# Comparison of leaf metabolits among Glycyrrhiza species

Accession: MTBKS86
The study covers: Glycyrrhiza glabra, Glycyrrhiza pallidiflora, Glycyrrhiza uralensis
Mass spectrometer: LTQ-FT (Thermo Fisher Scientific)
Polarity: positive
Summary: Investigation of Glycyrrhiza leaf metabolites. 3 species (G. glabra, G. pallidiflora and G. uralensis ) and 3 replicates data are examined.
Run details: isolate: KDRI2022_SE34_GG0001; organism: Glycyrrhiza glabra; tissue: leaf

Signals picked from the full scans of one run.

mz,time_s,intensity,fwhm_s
827.444,2237,2.8e5,9
702.306,2237,1.9e5,9
419.134,2239,7.9e5,9
419.122,2239,1.5e5,9
1231.613,2245,3.6e5,10
1105.581,2248,3.7e5,10
929.513,2251,2.7e5,12
563.213,2251,2.4e5,7
394.208,2253,4.0e5,8
399.163,2253,3.0e5,8
770.382,2253,1.7e5,7
943.492,2253,1.5e5,8
235.181,2255,1.5e5,40
503.119,2258,9.9e5,10
503.101,2258,1.4e5,10
1317.613,2262,2.8e5,9
327.159,2262,1.6e5,7
697.342,2264,1.6e5,7
569.294,2264,1.5e5,10
573.197,2265,3.6e5,11
1201.602,2265,1.6e5,8
507.150,2265,1.5e5,10
297.149,2267,7.4e5,5
297.143,2267,2.2e5,9
316.163,2267,1.9e5,7
298.152,2267,1.8e5,8
729.368,2267,1.5e5,9
297.146,2267,1.4e5,7
315.159,2268,8.7e5,7
315.152,2268,1.8e5,10
297.149,2269,6.0e5,5
509.236,2269,1.6e5,10
504.281,2269,1.4e5,10
315.160,2271,3.4e5,5
505.134,2274,2.8e6,8
505.128,2274,4.3e5,8
505.117,2274,4.2e5,8
1031.245,2274,3.0e5,7
1009.262,2274,2.0e5,7
1026.289,2275,3.2e5,7
